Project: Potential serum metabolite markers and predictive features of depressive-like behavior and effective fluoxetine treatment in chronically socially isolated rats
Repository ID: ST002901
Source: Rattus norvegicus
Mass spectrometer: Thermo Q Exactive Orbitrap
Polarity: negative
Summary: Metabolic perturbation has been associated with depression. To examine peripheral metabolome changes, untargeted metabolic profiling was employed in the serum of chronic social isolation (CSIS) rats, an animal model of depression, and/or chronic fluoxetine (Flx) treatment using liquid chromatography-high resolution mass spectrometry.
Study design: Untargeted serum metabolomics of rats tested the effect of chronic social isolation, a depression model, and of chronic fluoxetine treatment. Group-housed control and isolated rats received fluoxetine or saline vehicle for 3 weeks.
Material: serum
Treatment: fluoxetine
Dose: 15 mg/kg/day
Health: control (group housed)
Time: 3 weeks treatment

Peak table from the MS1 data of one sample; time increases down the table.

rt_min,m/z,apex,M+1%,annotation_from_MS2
5.99,89.0250,4.0e7,4,
5.99,292.1403,6.1e6,13,
5.99,61.9883,1.4e6,-,
5.99,585.2877,1.2e6,26,
5.99,355.1358,1.2e6,12,
5.99,172.0989,8.8e5,7,
6.05,232.9764,1.5e6,-,C7H5O7S-
6.05,349.1140,1.3e6,15,
6.21,188.9870,7.7e5,-,C6H5O5S-
6.27,514.2839,2.9e6,26,
6.27,90.0283,1.4e6,-,
6.32,417.1192,3.5e6,21,
6.32,213.9765,1.0e6,17,
6.38,87.0094,2.3e6,-,
6.38,149.0465,1.0e6,-,
6.49,209.0673,1.2e7,7,
6.49,199.0386,6.6e6,7,
6.49,175.0256,3.3e6,-,
6.49,61.9882,2.9e6,-,
6.49,133.0155,1.8e6,4,
6.49,253.0930,1.1e6,9,
6.49,226.0573,9.4e5,7,
6.54,89.0250,4.4e7,3,
6.65,266.0702,8.9e5,8,
6.76,89.0250,4.3e7,-,
6.76,514.2839,2.6e6,28,
6.76,213.9766,2.5e6,17,
6.76,885.5503,2.4e6,48,
6.76,278.1243,1.2e6,12,
6.82,857.5192,1.3e6,52,
6.93,240.0186,9.0e5,5,
6.93,833.5190,8.1e5,47,
7.10,133.0155,9.2e5,5,
7.16,89.0250,4.9e7,-,
7.16,105.0204,8.7e5,-,
7.16,310.0965,7.6e5,12,
7.21,149.9955,8.0e5,6,
7.37,166.0188,6.0e6,4,
7.48,205.9789,6.4e6,16,
7.48,412.9640,1.0e6,14,
7.48,457.2358,6.0e5,27,
7.48,166.0009,5.8e5,11,
7.48,206.9768,5.7e5,15,
7.54,331.6548,6.5e5,-,
7.59,145.0153,8.8e5,-,
7.59,91.0043,8.6e5,-,
7.59,230.9874,6.3e5,10,
7.65,80.9171,4.9e7,-,
7.65,89.0250,4.9e7,3,
7.65,78.9192,4.7e7,-,
7.65,294.6883,6.6e6,4,
7.65,177.8703,4.8e6,-,
7.65,160.8439,4.1e6,-,
7.65,375.6045,3.4e6,3,
7.65,373.6066,2.4e6,3,
7.65,175.8723,2.4e6,-,
7.65,179.8682,2.3e6,-,
7.65,292.6904,2.3e6,8,
7.65,298.6841,2.2e6,4,
7.65,158.8459,2.1e6,-,
7.65,162.8419,2.0e6,-,
7.65,276.8199,1.7e6,-,
7.65,274.8221,1.6e6,-,
7.65,373.7727,1.1e6,-,
7.65,375.7706,7.9e5,-,
7.65,371.7747,7.7e5,-,
7.65,222.7651,7.0e5,-,
7.65,371.6089,6.3e5,-,
7.65,300.0085,5.7e5,-,
7.65,278.8179,5.6e5,-,
7.65,182.8255,5.6e5,-,
7.81,197.0672,6.6e5,-,
7.81,61.9882,6.5e5,-,
7.81,151.0621,5.9e5,-,
7.86,464.3145,2.0e6,-,
7.86,462.2989,1.4e6,-,C23H46NO6P [M-H]-
7.86,152.0032,6.3e5,-,
7.92,89.0249,5.2e7,-,
7.92,124.9926,1.3e7,2,
7.97,336.0724,1.4e6,16,C15H14NO8-
7.97,524.2776,5.6e5,-,
8.03,243.0622,6.5e6,10,C9H11N2O6-
8.03,500.2779,2.9e6,27,
8.03,175.0255,1.4e6,8,
8.03,145.0153,1.4e6,5,
8.03,61.9882,9.2e5,-,
8.03,256.0593,8.7e5,-,
8.03,283.0780,7.7e5,-,
8.03,153.0315,5.7e5,-,
8.08,89.0250,5.3e7,-,
8.08,480.3097,8.5e6,24,
8.08,476.2782,5.9e6,25,LPE 18:2; C23H44NO7P [M-H]-
8.08,619.2891,2.7e6,31,
8.08,478.2940,2.3e6,27,
8.08,466.2937,1.3e6,22,LPE 17:0; C22H46NO7P [M-H]-
8.08,103.0411,5.6e5,-,
8.14,452.2785,8.9e6,22,
8.14,599.3207,8.5e6,28,
8.14,597.3047,6.7e5,28,LPI 18:1; C27H51O12P [M-H]-
8.14,585.3044,6.6e5,-,LPI 17:0; C26H51O12P [M-H]-
